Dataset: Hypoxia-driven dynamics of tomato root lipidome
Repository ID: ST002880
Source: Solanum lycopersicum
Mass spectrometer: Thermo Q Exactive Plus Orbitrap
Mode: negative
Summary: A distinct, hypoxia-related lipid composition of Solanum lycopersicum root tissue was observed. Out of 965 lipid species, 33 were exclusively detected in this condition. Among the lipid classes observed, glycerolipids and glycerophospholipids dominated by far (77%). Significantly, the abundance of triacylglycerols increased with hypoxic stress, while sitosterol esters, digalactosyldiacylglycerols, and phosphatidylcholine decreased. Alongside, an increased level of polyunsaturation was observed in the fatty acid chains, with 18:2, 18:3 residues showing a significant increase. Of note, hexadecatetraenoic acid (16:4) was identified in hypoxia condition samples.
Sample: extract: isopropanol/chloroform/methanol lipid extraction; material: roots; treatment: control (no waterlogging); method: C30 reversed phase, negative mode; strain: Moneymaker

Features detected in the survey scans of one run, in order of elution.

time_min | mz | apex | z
38.57 | 158.977 | 4.0e5 | -
38.57 | 134.921 | 3.3e5 | -
38.57 | 228.854 | 2.8e5 | -
38.57 | 115.879 | 1.9e5 | -
38.57 | 202.857 | 1.6e5 | -
38.57 | 201.113 | 1.5e5 | -
38.57 | 362.876 | 1.5e5 | -
38.57 | 160.978 | 1.4e5 | -
38.57 | 116.886 | 1.4e5 | -
38.57 | 144.916 | 1.4e5 | -
38.57 | 214.859 | 1.2e5 | -
38.57 | 144.865 | 1.2e5 | -
38.57 | 248.826 | 1.0e5 | -
38.57 | 299.777 | 1.0e5 | -
38.57 | 212.849 | 1.0e5 | -
38.57 | 150.933 | 9.7e4 | -
38.57 | 193.931 | 9.3e4 | -
38.59 | 115.915 | 2.1e5 | -
38.59 | 245.849 | 1.0e5 | -
38.59 | 234.820 | 9.0e4 | -
38.62 | 196.878 | 1.2e5 | -
38.62 | 229.937 | 7.8e4 | -
38.65 | 232.044 | 7.7e5 | 1
38.65 | 293.176 | 5.1e5 | 1
38.65 | 158.892 | 1.8e5 | -
38.65 | 113.023 | 1.2e5 | -
38.65 | 150.889 | 1.2e5 | -
38.67 | 296.032 | 1.3e5 | -
38.67 | 323.223 | 1.1e5 | -
38.70 | 115.916 | 2.0e5 | -
38.70 | 193.879 | 8.3e4 | -
38.70 | 115.961 | 8.1e4 | -
38.73 | 107.925 | 7.9e4 | -
38.81 | 160.978 | 9.4e4 | -
38.89 | 100.925 | 5.5e5 | -
38.89 | 115.880 | 1.1e5 | -
38.91 | 101.932 | 6.7e5 | -
38.94 | 130.928 | 4.0e5 | -
38.94 | 193.931 | 1.1e5 | -
38.97 | 158.892 | 1.2e5 | -
38.97 | 112.998 | 8.4e4 | -
38.99 | 115.959 | 1.6e5 | 1
38.99 | 206.883 | 9.6e4 | -
39.05 | 144.928 | 1.1e5 | -
39.13 | 146.922 | 8.2e5 | -
39.13 | 101.932 | 6.5e5 | -
39.13 | 148.938 | 2.1e5 | -
39.15 | 147.920 | 5.1e5 | -
39.15 | 175.959 | 8.6e4 | -
39.18 | 106.917 | 1.2e5 | -
39.21 | 189.007 | 1.2e5 | -
39.26 | 193.931 | 1.2e5 | -
39.31 | 144.916 | 1.2e5 | -
39.37 | 144.980 | 9.7e4 | -
39.47 | 144.866 | 9.7e4 | -
39.52 | 115.915 | 1.7e5 | -
39.52 | 144.917 | 1.2e5 | -
39.52 | 193.931 | 1.2e5 | -
39.55 | 101.932 | 7.1e5 | -
39.55 | 115.879 | 1.6e5 | -
39.55 | 150.990 | 1.0e5 | -
39.55 | 116.886 | 8.6e4 | -
39.57 | 189.931 | 1.3e5 | -
39.60 | 115.878 | 1.6e5 | -
39.65 | 130.928 | 4.2e5 | -
39.65 | 115.960 | 1.7e5 | -
39.65 | 144.928 | 1.2e5 | -
39.65 | 144.978 | 9.7e4 | -
39.68 | 100.925 | 5.3e5 | -
39.81 | 115.915 | 1.7e5 | -
39.84 | 100.925 | 4.7e5 | -
39.92 | 101.932 | 8.2e5 | -
39.92 | 115.916 | 1.8e5 | -
39.94 | 146.922 | 7.5e5 | -
39.97 | 193.931 | 1.1e5 | -
40.02 | 116.886 | 9.3e4 | -
40.05 | 144.917 | 1.3e5 | -
40.05 | 144.980 | 1.0e5 | -
40.08 | 101.932 | 8.1e5 | -
40.16 | 115.878 | 1.4e5 | -
40.18 | 115.960 | 1.7e5 | -
40.18 | 116.968 | 8.6e4 | -
40.21 | 130.928 | 4.4e5 | -
40.23 | 115.915 | 2.0e5 | -
40.37 | 134.921 | 2.7e5 | -
40.39 | 115.915 | 1.7e5 | -
40.42 | 101.932 | 7.5e5 | -
40.45 | 144.917 | 1.3e5 | -
40.45 | 137.891 | 8.0e4 | -
40.47 | 146.922 | 6.1e5 | -
40.55 | 130.928 | 4.1e5 | -
40.55 | 144.916 | 1.2e5 | -
40.63 | 101.933 | 6.6e5 | -
40.87 | 119.924 | 1.1e5 | -
